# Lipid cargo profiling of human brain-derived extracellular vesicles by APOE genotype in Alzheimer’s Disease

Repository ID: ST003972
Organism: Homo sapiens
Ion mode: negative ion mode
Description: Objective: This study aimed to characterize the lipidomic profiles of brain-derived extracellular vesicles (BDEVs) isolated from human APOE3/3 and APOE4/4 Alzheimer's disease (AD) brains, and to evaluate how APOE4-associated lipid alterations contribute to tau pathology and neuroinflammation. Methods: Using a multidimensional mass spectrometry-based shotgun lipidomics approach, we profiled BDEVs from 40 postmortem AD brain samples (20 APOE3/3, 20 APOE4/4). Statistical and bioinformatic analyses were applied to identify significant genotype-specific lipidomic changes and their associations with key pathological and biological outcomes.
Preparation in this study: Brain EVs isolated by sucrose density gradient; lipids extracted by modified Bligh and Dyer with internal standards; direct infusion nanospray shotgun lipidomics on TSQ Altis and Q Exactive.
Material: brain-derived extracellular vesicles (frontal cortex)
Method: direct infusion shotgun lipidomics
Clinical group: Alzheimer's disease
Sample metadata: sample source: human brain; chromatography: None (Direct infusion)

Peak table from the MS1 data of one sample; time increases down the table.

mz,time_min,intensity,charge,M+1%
976.931,3.75,7.0e4,-,-
752.501,3.75,6.9e4,-,-
668.576,3.75,6.9e4,-,-
754.577,3.75,6.9e4,-,-
762.507,3.75,6.7e4,-,-
910.940,3.75,6.5e4,-,-
760.551,3.75,6.4e4,-,-
949.567,3.75,6.2e4,-,-
798.531,3.75,6.1e4,-,-
846.504,3.75,6.0e4,-,-
742.334,3.75,6.0e4,-,-
653.493,3.75,5.9e4,-,-
793.559,3.75,5.7e4,-,-
751.529,3.75,5.7e4,-,-
854.936,3.75,5.7e4,-,-
723.982,3.75,5.6e4,-,-
779.520,3.75,5.6e4,-,-
744.493,3.75,5.2e4,-,-
947.515,3.75,5.0e4,-,-
920.946,3.75,4.5e4,-,-
774.530,3.76,1.5e5,-,-
725.477,3.76,1.4e5,1,45
736.506,3.76,1.3e5,-,-
913.583,3.76,1.3e5,1,58
558.333,3.76,1.3e5,-,-
861.663,3.76,1.2e5,-,-
836.581,3.76,1.1e5,-,-
826.517,3.76,1.1e5,-,-
882.514,3.76,1.1e5,-,-
659.539,3.76,1.1e5,-,-
709.945,3.76,1.0e5,-,-
901.547,3.76,1.0e5,1,65
960.938,3.76,1.0e5,-,-
737.495,3.76,1.0e5,-,-
819.519,3.76,9.9e4,1,41
772.552,3.76,9.6e4,-,-
900.625,3.76,9.5e4,1,65
917.542,3.76,9.4e4,-,-
856.537,3.76,9.3e4,-,-
810.946,3.76,8.7e4,-,-
727.529,3.76,8.5e4,-,-
784.512,3.76,8.3e4,-,-
769.572,3.76,8.1e4,-,-
596.357,3.76,8.1e4,-,-
858.626,3.76,8.0e4,-,-
807.503,3.76,8.0e4,-,-
930.636,3.76,7.5e4,-,-
657.579,3.76,7.3e4,-,-
881.521,3.76,7.3e4,-,-
782.533,3.76,7.0e4,-,-
643.556,3.76,6.9e4,-,-
821.858,3.76,6.7e4,-,-
740.538,3.76,6.5e4,-,-
830.520,3.76,6.5e4,-,-
582.284,3.76,6.3e4,-,-
856.499,3.76,6.2e4,-,-
769.519,3.76,6.1e4,-,-
592.363,3.76,5.9e4,-,-
714.302,3.76,5.7e4,-,-
710.623,3.76,5.7e4,-,-
686.605,3.76,5.6e4,-,-
745.522,3.76,5.6e4,-,-
774.966,3.76,5.1e4,-,-
556.305,3.76,4.9e4,-,-
853.580,3.76,4.8e4,-,-
788.977,3.76,4.7e4,-,-
591.404,3.76,4.4e4,-,-
764.523,3.77,1.2e5,1,60
850.637,3.77,9.3e4,-,-
818.550,3.77,8.2e4,-,-
715.511,3.77,4.1e4,-,-
714.498,3.78,1.0e5,-,-
835.648,3.78,6.1e4,-,-
585.435,3.78,5.2e4,-,-
594.380,3.79,5.5e4,-,-
711.498,3.79,3.0e4,-,-
754.517,3.79,4.1e4,-,-
723.479,3.79,3.1e4,-,-
644.560,3.79,3.0e4,-,-
754.942,3.81,3.4e4,-,-
860.658,3.81,3.1e4,-,-
601.461,3.82,3.7e4,-,-
654.949,3.82,3.7e4,-,-
623.529,3.83,3.5e4,-,-
725.514,3.83,3.1e4,-,-
715.572,3.88,4.5e4,-,-
856.500,3.88,4.4e4,-,-
694.958,3.88,4.3e4,-,-
900.527,3.88,4.3e4,-,-
724.530,3.88,3.9e4,-,-
776.438,3.88,3.7e4,-,-
562.315,3.88,3.5e4,-,-
585.435,3.88,3.3e4,-,-
650.368,3.88,2.9e4,-,-
622.373,3.88,2.8e4,-,-
698.974,3.91,3.1e4,-,-
854.936,3.92,3.0e4,-,-
798.531,3.93,3.7e4,-,-
868.605,3.93,3.6e4,-,-
660.524,3.93,3.5e4,-,-
975.924,3.93,3.3e4,-,-
754.943,3.93,3.3e4,-,-
773.554,3.93,2.9e4,-,-
647.467,3.93,2.9e4,-,-
844.948,3.93,2.8e4,-,-
701.997,3.93,2.1e4,-,-
580.964,3.95,2.9e4,-,-
